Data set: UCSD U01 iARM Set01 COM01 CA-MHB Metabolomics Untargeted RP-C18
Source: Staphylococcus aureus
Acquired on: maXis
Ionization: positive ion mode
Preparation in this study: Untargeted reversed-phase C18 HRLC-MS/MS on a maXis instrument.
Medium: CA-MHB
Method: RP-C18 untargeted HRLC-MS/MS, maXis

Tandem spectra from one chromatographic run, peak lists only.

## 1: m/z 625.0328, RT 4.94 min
{475.9948, 2}, {477.9901, 4}, {540.0063, 11}, {558.0177, 4}, {622.0302, 100}, {623.0334, 19}

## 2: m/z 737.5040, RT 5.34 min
{737.5018, 100}

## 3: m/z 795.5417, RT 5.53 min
{795.5461, 100}

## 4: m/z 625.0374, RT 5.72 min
{393.9729, 2}, {455.9895, 2}, {475.9944, 3}, {477.9907, 5}, {540.0072, 12}, {558.0178, 4}, {622.0300, 100}, {623.0331, 18}

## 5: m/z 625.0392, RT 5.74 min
{475.9960, 2}, {477.9911, 4}, {540.0073, 10}, {558.0178, 4}, {622.0300, 100}, {623.0327, 18}

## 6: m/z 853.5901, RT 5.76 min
{118.0993, 2}, {853.5887, 100}

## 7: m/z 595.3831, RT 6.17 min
{595.2814, 2}, {595.3835, 100}

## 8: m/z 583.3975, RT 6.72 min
{117.0973, 4}, {175.1383, 3}, {311.2962, 3}, {368.3577, 12}, {369.3591, 4}, {558.0167, 8}, {583.3951, 100}

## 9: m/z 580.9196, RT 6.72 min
{102.0959, 28}, {311.2989, 41}, {368.3551, 100}

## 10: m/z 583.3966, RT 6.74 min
{175.1375, 3}, {368.3597, 10}, {558.0127, 8}, {583.3944, 100}

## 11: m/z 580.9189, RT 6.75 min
{368.3563, 100}

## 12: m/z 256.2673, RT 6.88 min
{88.0821, 12}, {102.0957, 6}, {103.1018, 2}, {116.1118, 4}, {130.1280, 2}, {158.1583, 2}, {256.2674, 100}

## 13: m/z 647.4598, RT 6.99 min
{147.1216, 11}, {189.1687, 4}, {291.1146, 5}, {347.1811, 16}, {441.2931, 11}, {442.2972, 4}, {647.4624, 100}

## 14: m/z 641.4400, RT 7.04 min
{117.0955, 4}, {641.4388, 100}

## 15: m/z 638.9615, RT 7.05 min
{117.0958, 83}, {175.1426, 58}, {233.1822, 100}, {389.2534, 63}

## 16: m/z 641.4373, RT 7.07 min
{117.0943, 3}, {175.1401, 2}, {186.1308, 2}, {233.1790, 2}, {641.4376, 100}

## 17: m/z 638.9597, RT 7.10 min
{117.0980, 100}, {175.1371, 61}, {233.1823, 49}, {447.2982, 35}

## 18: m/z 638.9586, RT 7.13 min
{117.0959, 94}, {175.1378, 100}, {176.1379, 77}, {389.2558, 89}

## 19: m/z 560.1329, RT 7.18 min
{223.0661, 14}, {224.0684, 9}, {225.0621, 12}, {226.0629, 8}, {227.0411, 8}, {287.0145, 5}, {288.0115, 8}, {299.0710, 4}, {300.0672, 6}, {301.0622, 15}, {302.0641, 12}, {303.0673, 5}, {356.0790, 5}, {357.0720, 8}, {358.0736, 10}, {359.0671, 11}, {560.1326, 100}

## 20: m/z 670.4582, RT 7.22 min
{117.0953, 7}, {175.1390, 4}, {186.1287, 3}, {233.1770, 2}, {667.8027, 2}, {668.1283, 3}, {668.4504, 3}, {670.4573, 100}

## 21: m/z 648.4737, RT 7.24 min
{117.0961, 58}, {147.1221, 27}, {175.1381, 36}, {189.1657, 8}, {233.1787, 14}, {235.0569, 8}, {291.1118, 29}, {329.1670, 9}, {347.1793, 100}, {348.1817, 10}, {403.2462, 18}, {441.2941, 59}, {442.3003, 32}, {591.4030, 14}

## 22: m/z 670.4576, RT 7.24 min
{117.0958, 4}, {175.1372, 4}, {186.1316, 1}, {233.1781, 2}, {667.4470, 2}, {667.7924, 2}, {668.1296, 2}, {668.4615, 1}, {670.4590, 100}

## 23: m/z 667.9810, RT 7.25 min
{117.0961, 100}, {175.1371, 41}, {233.1766, 21}, {255.1626, 10}, {291.2221, 15}, {313.1978, 12}, {429.2860, 10}, {496.2831, 13}

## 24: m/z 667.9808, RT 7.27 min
{117.0975, 93}, {157.1090, 30}, {175.1386, 100}, {215.1499, 29}, {233.1775, 39}, {447.2884, 31}, {496.2800, 60}, {506.3472, 27}

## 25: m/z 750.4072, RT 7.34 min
{709.3816, 100}, {710.3843, 51}, {711.3067, 4}, {711.3792, 59}, {712.3889, 16}

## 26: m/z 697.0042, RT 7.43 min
{115.0840, 15}, {117.0956, 100}, {157.1100, 22}, {175.1355, 46}, {233.1793, 30}, {255.1617, 15}, {291.2254, 13}, {429.2811, 19}, {505.3481, 12}

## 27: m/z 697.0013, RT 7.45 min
{117.0962, 100}, {175.1371, 63}, {176.1420, 26}, {186.1261, 27}, {233.1787, 49}, {505.3385, 21}

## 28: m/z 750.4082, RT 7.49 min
{693.3539, 4}, {709.2942, 3}, {709.3842, 100}, {710.3857, 52}, {711.3814, 58}, {712.3813, 18}, {713.3885, 3}, {747.4984, 4}

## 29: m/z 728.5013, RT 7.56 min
{87.0501, 1}, {117.0967, 5}, {175.1362, 3}, {176.1386, 2}, {255.1602, 2}, {685.4350, 4}, {686.4445, 3}, {728.5006, 100}

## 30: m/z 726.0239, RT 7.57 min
{117.0954, 100}, {175.1362, 64}, {186.1284, 17}, {233.1788, 51}, {244.1739, 23}, {255.1634, 17}, {291.2201, 23}, {313.2000, 19}, {685.4448, 34}, {686.4289, 24}

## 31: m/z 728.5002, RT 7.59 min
{81.0379, 1}, {87.0521, 1}, {115.0796, 1}, {117.0956, 4}, {175.1366, 4}, {186.1283, 2}, {233.1732, 1}, {313.2034, 1}, {371.2513, 1}, {389.2544, 1}, {429.2768, 1}, {487.3229, 1}, {685.4401, 2}, {728.4996, 100}

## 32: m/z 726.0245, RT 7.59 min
{81.0373, 21}, {115.0818, 17}, {117.0964, 92}, {118.0978, 18}, {157.1068, 18}, {175.1381, 100}, {186.1293, 45}, {215.1534, 15}, {233.1788, 44}, {291.2191, 24}, {371.2518, 22}, {389.2519, 29}, {487.3236, 21}, {545.3718, 18}, {685.4354, 32}, {686.4380, 20}

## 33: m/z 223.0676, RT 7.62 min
{191.0063, 50}, {196.9762, 11}, {207.0362, 69}, {208.0363, 20}, {209.0144, 100}, {210.0157, 34}, {211.0149, 14}, {214.9893, 11}

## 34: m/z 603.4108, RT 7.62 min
{157.1250, 5}, {603.4116, 100}

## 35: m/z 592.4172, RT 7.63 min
{73.0549, 14}, {147.0715, 13}, {149.0497, 28}, {157.1255, 11}, {167.0588, 29}, {221.0888, 20}, {239.1006, 45}, {267.0028, 19}, {281.0551, 14}, {282.0570, 7}, {285.0117, 65}, {286.0121, 26}, {287.0121, 8}, {299.0649, 44}, {300.0629, 10}, {301.0598, 8}, {303.0264, 8}, {355.0738, 100}, {356.0719, 26}, {357.0698, 12}, {371.2469, 8}, {418.9921, 12}

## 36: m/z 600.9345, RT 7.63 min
{89.0659, 73}, {157.1277, 100}

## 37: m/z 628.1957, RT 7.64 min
{73.0532, 11}, {91.0636, 8}, {167.0599, 8}, {223.0674, 68}, {224.0676, 14}, {225.0466, 27}, {267.0030, 7}, {281.0544, 12}, {285.0133, 43}, {286.0131, 11}, {297.0854, 9}, {299.0647, 60}, {300.0647, 14}, {301.0637, 10}, {355.0730, 100}, {356.0724, 35}, {357.0709, 21}, {359.0309, 33}, {360.0299, 9}, {371.1035, 25}, {372.1055, 9}, {429.0919, 10}

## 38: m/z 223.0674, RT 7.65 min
{169.0388, 15}, {191.0044, 63}, {207.0371, 59}, {209.0145, 100}, {210.0148, 21}

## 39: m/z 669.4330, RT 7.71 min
{87.0497, 10}, {189.1138, 4}, {227.1333, 3}, {397.2254, 4}, {415.2315, 5}, {483.3797, 5}, {622.0289, 3}, {646.4186, 4}, {646.9337, 5}, {667.7935, 5}, {669.4312, 100}

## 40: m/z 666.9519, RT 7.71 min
{87.0502, 100}, {136.0644, 24}, {200.1280, 21}, {203.1309, 20}, {495.2643, 28}, {497.2854, 15}, {533.3262, 15}, {622.0293, 40}, {646.4277, 18}, {646.9354, 18}, {665.4252, 16}

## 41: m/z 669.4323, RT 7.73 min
{87.0487, 9}, {227.1303, 5}, {622.0322, 7}, {646.4245, 5}, {646.9328, 7}, {669.4307, 100}

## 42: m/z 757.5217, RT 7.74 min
{115.0828, 1}, {117.0957, 6}, {157.1107, 2}, {175.1369, 8}, {186.1282, 2}, {215.1480, 1}, {233.1808, 2}, {255.1572, 2}, {545.3698, 2}, {713.3936, 2}, {757.5195, 100}

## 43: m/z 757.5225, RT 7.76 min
{117.0965, 6}, {157.1099, 1}, {175.1373, 5}, {176.1440, 1}, {186.1271, 3}, {215.1497, 2}, {233.1778, 2}, {331.2077, 1}, {447.2994, 1}, {505.3422, 1}, {563.3866, 1}, {621.4302, 1}, {713.3829, 2}, {714.3892, 1}, {719.4912, 1}, {757.5222, 100}

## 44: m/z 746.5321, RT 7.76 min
{87.0497, 4}, {99.0855, 7}, {117.0962, 52}, {118.1003, 4}, {119.0920, 7}, {175.1384, 50}, {186.1266, 15}, {215.1465, 5}, {233.1795, 16}, {291.2143, 4}, {313.1968, 10}, {331.2094, 4}, {371.2407, 7}, {389.2465, 6}, {429.2860, 9}, {430.2888, 5}, {545.3621, 4}, {563.3800, 6}, {679.4681, 5}, {709.3812, 100}, {710.3857, 19}

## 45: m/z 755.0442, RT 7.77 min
{59.0572, 4}, {115.0800, 6}, {117.0948, 31}, {175.1384, 27}, {186.1271, 11}, {215.1496, 4}, {233.1780, 14}, {255.1612, 4}, {291.2209, 7}, {292.2237, 4}, {313.1988, 6}, {371.2345, 4}, {389.2592, 6}, {709.3699, 4}, {710.3847, 30}, {711.3814, 100}, {712.3856, 45}, {713.3829, 11}, {737.4957, 5}, {752.5016, 6}

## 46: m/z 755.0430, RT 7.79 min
{99.0880, 6}, {115.0808, 6}, {117.0956, 46}, {175.1371, 39}, {176.1395, 6}, {186.1279, 11}, {215.1488, 7}, {233.1798, 17}, {255.1574, 8}, {291.2183, 6}, {313.2026, 9}, {389.2532, 7}, {429.2814, 10}, {447.2926, 11}, {563.3818, 7}, {603.4103, 5}, {679.4547, 6}, {710.3856, 39}, {711.3814, 100}, {712.3815, 57}, {713.3853, 14}

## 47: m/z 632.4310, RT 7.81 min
{73.0558, 3}, {149.0481, 3}, {157.1286, 6}, {223.0679, 11}, {224.0654, 4}, {225.0460, 4}, {226.0486, 5}, {285.0110, 5}, {286.0166, 3}, {299.0635, 6}, {300.0658, 5}, {301.0614, 4}, {355.0717, 8}, {356.0723, 7}, {357.0719, 15}, {359.0325, 6}, {359.0642, 3}, {372.0993, 3}, {373.0968, 3}, {632.4327, 100}

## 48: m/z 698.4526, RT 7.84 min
{87.0507, 14}, {200.1251, 2}, {203.1310, 4}, {675.9529, 2}, {698.4540, 100}

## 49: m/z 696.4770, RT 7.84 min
{87.0500, 100}, {475.2877, 16}, {675.4427, 26}, {675.9493, 20}, {693.4474, 21}, {694.4509, 16}

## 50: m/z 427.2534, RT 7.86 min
{164.9895, 20}, {179.0048, 35}, {180.9835, 34}, {182.9988, 27}, {194.9988, 52}, {196.9795, 31}, {197.0154, 99}, {198.0157, 20}, {198.9964, 52}, {210.9938, 29}, {213.0103, 80}, {214.0086, 17}, {214.9903, 56}, {217.0034, 16}, {229.0053, 84}, {232.9998, 27}, {247.0148, 33}, {247.0658, 15}, {263.0627, 15}, {265.0772, 52}, {281.0751, 48}, {427.2560, 100}

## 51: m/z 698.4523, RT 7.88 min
{87.0490, 8}, {200.1260, 3}, {203.1282, 3}, {355.0702, 3}, {675.4578, 4}, {675.9551, 4}, {698.4529, 100}

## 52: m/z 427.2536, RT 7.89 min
{164.9889, 32}, {179.0045, 34}, {180.9859, 38}, {183.0002, 16}, {195.0000, 51}, {196.9801, 30}, {197.0151, 100}, {198.0161, 22}, {198.9949, 55}, {210.9953, 31}, {213.0106, 90}, {214.0106, 19}, {214.9895, 66}, {229.0041, 79}, {230.0046, 18}, {231.0204, 16}, {233.0005, 27}, {247.0140, 28}, {247.0666, 17}, {265.0771, 56}, {281.0747, 31}, {427.2538, 89}

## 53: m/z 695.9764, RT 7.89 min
{87.0488, 100}, {693.4636, 85}

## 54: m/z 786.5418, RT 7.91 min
{117.0953, 7}, {157.1275, 2}, {175.1368, 6}, {176.1393, 2}, {186.1272, 2}, {233.1777, 3}, {244.1678, 2}, {284.8132, 2}, {291.2173, 2}, {371.2429, 2}, {786.5432, 100}

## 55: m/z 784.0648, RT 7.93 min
{117.0953, 100}, {175.1386, 70}, {186.1282, 89}, {215.1474, 23}, {233.1748, 39}, {244.1718, 18}, {291.2184, 51}, {371.2367, 24}

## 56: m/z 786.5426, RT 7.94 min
{81.0357, 1}, {117.0958, 5}, {157.1063, 2}, {175.1364, 6}, {186.1288, 2}, {190.9045, 1}, {215.1508, 1}, {233.1803, 3}, {244.1700, 1}, {291.2244, 1}, {313.1999, 1}, {331.2117, 1}, {389.2544, 1}, {786.5429, 100}

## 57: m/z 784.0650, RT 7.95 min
{115.0799, 15}, {117.0971, 100}, {157.1102, 13}, {175.1370, 57}, {176.1379, 18}, {186.1296, 46}, {233.1773, 55}, {284.8201, 12}, {291.2201, 12}, {313.1982, 24}, {331.2117, 18}, {389.2544, 12}, {447.2907, 14}, {505.3462, 13}, {563.3777, 19}, {603.4159, 14}

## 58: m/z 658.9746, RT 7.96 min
{87.0493, 21}, {99.0860, 43}, {136.0671, 36}, {157.1261, 100}, {640.4178, 23}

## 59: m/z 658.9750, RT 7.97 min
{99.0876, 53}, {117.0970, 48}, {157.1275, 100}, {284.8201, 52}, {371.2406, 48}

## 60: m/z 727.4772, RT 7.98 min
{87.0491, 22}, {175.1345, 3}, {200.1264, 3}, {203.1334, 3}, {704.4614, 3}, {727.4744, 100}

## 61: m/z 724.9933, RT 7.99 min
{87.0501, 100}, {203.1315, 31}, {704.4703, 32}, {721.4818, 20}

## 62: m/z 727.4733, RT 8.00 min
{87.0493, 6}, {203.1303, 3}, {258.1675, 3}, {704.4844, 3}, {704.9597, 3}, {705.4752, 3}, {727.4744, 100}

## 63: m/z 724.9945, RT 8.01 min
{87.0498, 100}, {175.1369, 19}, {200.1257, 22}, {203.1332, 21}, {704.4634, 19}, {721.4891, 29}
